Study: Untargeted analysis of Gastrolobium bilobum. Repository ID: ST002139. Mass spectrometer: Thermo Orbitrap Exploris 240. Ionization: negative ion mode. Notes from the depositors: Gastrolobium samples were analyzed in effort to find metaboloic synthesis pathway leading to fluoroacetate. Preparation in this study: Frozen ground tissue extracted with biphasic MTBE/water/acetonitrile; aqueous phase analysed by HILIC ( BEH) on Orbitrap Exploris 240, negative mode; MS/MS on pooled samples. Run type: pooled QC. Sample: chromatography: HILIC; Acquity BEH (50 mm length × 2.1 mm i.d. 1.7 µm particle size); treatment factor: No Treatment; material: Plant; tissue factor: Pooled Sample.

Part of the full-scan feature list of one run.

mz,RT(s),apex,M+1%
209.0667,117,4.8e5,13
297.1191,117,1.1e5,-
208.0544,117,1.1e5,-
231.0486,117,9.6e4,-
368.9617,117,5.4e4,-
232.9868,117,5.1e4,-
255.0721,117,1.1e5,-
171.0299,117,5.3e4,-
292.9970,117,5.3e4,-
293.0491,117,1.3e5,-
307.0646,117,9.0e4,-
436.9491,117,5.6e4,-
323.0597,117,5.5e4,-
229.0484,117,1.6e5,-
265.1042,117,7.0e4,-
79.0176,117,4.9e4,-
144.9235,117,3.2e5,-
100.9336,117,3.1e5,-
173.9262,117,3.1e5,-
217.1194,117,1.0e5,-
174.9263,117,5.6e4,-
118.9926,117,2.3e5,-
129.9364,117,1.4e5,-
98.9067,118,1.2e5,-
215.0328,118,5.9e4,-
329.1092,118,1.3e5,-
283.1035,118,5.2e4,-
394.8908,118,3.2e5,8
462.8781,118,1.1e5,-
530.8655,118,6.5e4,-
435.8941,118,9.3e4,-
411.1120,118,8.0e4,-
333.9382,118,5.9e4,-
136.8631,118,4.1e5,-
157.8719,118,6.9e4,-
210.9836,118,5.3e4,-
155.8742,118,1.5e5,-
326.9033,118,2.2e5,-
258.1459,118,5.5e4,-
374.9066,118,5.2e4,-
89.0244,119,6.1e5,-
173.0065,119,1.4e5,-
93.0079,119,4.5e5,-
337.0778,119,2.6e5,-
455.1019,119,1.5e5,-
404.1048,119,9.8e4,-
278.0995,119,6.1e4,-
211.0823,119,2.0e5,-
116.9286,119,1.3e5,-
377.0856,119,1.1e5,-
341.1090,119,8.3e4,-
357.1040,119,7.0e4,-
261.0593,119,5.8e4,-
371.1197,119,5.4e4,-
129.9758,119,3.5e5,-
217.0330,119,2.4e5,-
261.9255,119,1.7e5,-
189.9969,119,1.4e5,-
234.0231,119,1.2e5,-
99.0088,119,1.2e5,-
258.9255,119,1.1e5,-
142.9818,119,9.5e4,-
188.9418,119,9.4e4,-
237.0253,119,8.2e4,-
263.9277,119,7.9e4,-
247.0435,119,7.7e4,-
259.9247,119,7.1e4,-
195.0332,119,6.4e4,-
185.9474,119,6.0e4,-
192.0231,119,5.2e4,-
203.9368,119,5.1e4,-
248.0390,119,5.0e4,-
229.9372,119,4.1e5,-
274.9739,119,4.0e5,-
217.1194,119,2.4e5,-
233.9295,119,2.3e5,-
130.0510,119,1.4e5,-
255.9270,119,9.4e4,-
172.9579,119,9.0e4,-
198.0384,119,8.7e4,-
194.0751,119,8.3e4,-
260.9264,119,7.4e4,-
227.0591,119,7.1e4,-
479.9432,119,6.3e4,-
173.0095,119,6.2e4,-
285.0205,119,5.2e4,-
111.0088,119,5.2e4,-
112.9804,119,5.1e4,-
144.0302,119,2.7e5,-
212.0177,119,1.6e5,-
189.0405,119,1.3e5,-
218.9637,119,9.5e4,-
233.9707,119,8.0e4,-
230.9984,119,5.8e4,-
269.0701,119,5.6e4,-
280.0052,119,5.0e4,-
102.9568,120,7.1e4,-
258.9159,120,1.9e5,-
197.9632,120,1.4e5,-
238.9318,120,6.0e4,-
